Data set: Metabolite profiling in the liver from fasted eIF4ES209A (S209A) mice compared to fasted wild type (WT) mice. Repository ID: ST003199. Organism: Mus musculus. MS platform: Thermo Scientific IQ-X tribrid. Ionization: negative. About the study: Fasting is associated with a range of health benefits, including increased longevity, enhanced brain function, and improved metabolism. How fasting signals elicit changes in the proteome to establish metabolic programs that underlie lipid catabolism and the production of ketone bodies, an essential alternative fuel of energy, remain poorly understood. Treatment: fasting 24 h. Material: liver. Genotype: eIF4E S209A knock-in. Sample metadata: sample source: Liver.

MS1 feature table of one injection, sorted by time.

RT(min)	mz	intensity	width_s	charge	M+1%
5.56	247.119	1.2e4	11	-	-
5.56	159.093	1.1e4	8	-	-
5.56	81.046	1.0e4	9	-	-
5.59	177.040	1.7e5	11	1	5
5.59	258.075	9.3e4	9	1	7
5.59	197.082	7.6e4	11	1	9
5.59	154.051	6.5e4	8	-	-
5.59	348.087	6.5e4	11	1	14
5.59	153.092	5.2e4	9	-	-
5.59	110.061	4.8e4	8	-	-
5.59	173.540	3.7e4	12	2	26
5.59	244.119	1.7e4	19	-	-
5.62	213.017	9.4e4	11	1	6
5.62	495.119	7.5e4	11	1	24
5.62	242.078	5.4e4	9	-	-
5.62	319.097	5.0e4	9	-	-
5.62	704.149	2.2e4	8	-	-
5.62	137.892	1.5e4	34	-	-
5.62	254.090	1.2e4	11	-	-
5.62	195.811	1.1e4	23	-	-
5.62	799.326	1.0e4	8	-	-
5.62	365.088	1.0e4	6	-	-
5.64	136.892	1.3e5	31	-	-
5.64	355.118	1.7e4	9	-	-
5.64	306.148	1.2e4	9	-	-
5.64	278.055	1.2e4	9	-	-
5.67	136.863	1.2e5	26	-	-
5.67	293.114	2.8e4	9	-	-
5.67	246.081	2.6e4	8	-	-
5.67	613.303	1.5e4	11	1	31
5.67	286.130	1.2e4	11	-	-
5.69	149.046	1.6e5	9	1	5
5.69	167.837	1.4e5	22	-	-
5.69	171.831	9.1e4	18	-	-
5.69	119.035	6.3e4	14	-	-
5.69	135.895	4.3e4	32	-	-
5.69	215.092	2.9e4	25	-	-
5.69	362.103	2.7e4	9	-	-
5.69	173.829	2.1e4	22	-	-
5.69	132.900	2.0e4	31	-	-
5.69	197.808	1.3e4	22	-	-
5.69	350.146	1.1e4	6	-	-
5.72	205.083	1.0e5	11	1	7
5.72	290.099	6.4e4	9	-	-
5.72	93.045	5.7e4	9	-	-
5.72	145.062	3.9e4	14	-	-
5.72	305.081	3.2e4	8	-	-
5.72	153.031	1.9e4	12	-	-
5.72	198.088	1.9e4	8	-	-
5.72	138.860	1.9e4	26	-	-
5.72	125.097	1.8e4	8	-	-
5.72	175.025	1.7e4	39	-	-
5.72	274.058	1.6e4	9	-	-
5.72	212.023	1.6e4	6	-	-
5.72	290.107	1.6e4	8	-	-
5.72	241.108	1.4e4	14	-	-
5.72	228.010	1.3e4	22	-	-
5.72	217.096	1.2e4	8	-	-
5.72	203.104	1.0e4	9	-	-
5.75	111.009	1.7e5	23	1	6
5.75	338.109	7.8e4	8	1	11
5.75	189.004	4.8e4	22	-	-
5.75	310.097	4.5e4	8	-	-
5.75	161.009	4.2e4	22	-	-
5.75	259.119	3.2e4	8	-	-
5.75	241.083	2.4e4	8	-	-
5.75	162.023	2.1e4	9	-	-
5.75	304.086	1.7e4	8	-	-
5.75	192.051	1.1e4	11	-	-
5.75	262.025	9.8e3	6	-	-
5.77	189.040	7.3e4	8	1	8
5.77	236.060	3.9e4	9	-	-
5.77	173.016	2.6e4	9	-	-
5.77	196.048	2.2e4	6	-	-
5.77	321.130	2.1e4	9	-	-
5.77	244.988	1.6e4	11	-	-
5.77	327.181	1.2e4	29	-	-
5.77	256.066	1.1e4	12	-	-
5.80	146.082	1.3e5	6	-	-
5.80	159.066	9.4e4	9	-	-
5.80	71.014	9.2e4	18	-	-
5.80	117.019	7.8e4	40	-	-
5.80	298.060	7.6e4	14	1	7
5.80	224.981	6.8e4	11	-	-
5.80	195.051	6.5e4	23	-	-
5.80	202.120	6.4e4	9	-	-
5.80	75.009	6.3e4	20	-	-
5.80	233.078	6.3e4	8	-	-
5.80	172.001	5.7e4	9	-	-
5.80	242.991	5.4e4	9	-	-
5.80	242.103	5.3e4	11	-	-
5.80	302.161	5.0e4	8	-	-
5.80	204.999	4.8e4	12	-	-
5.80	115.004	4.7e4	14	-	-
5.80	112.988	4.6e4	26	-	-
5.80	196.065	4.6e4	20	-	-
5.80	201.088	4.6e4	8	-	-
5.80	242.115	3.8e4	8	-	-
5.80	116.983	3.7e4	14	-	-
5.80	143.046	3.6e4	9	-	-
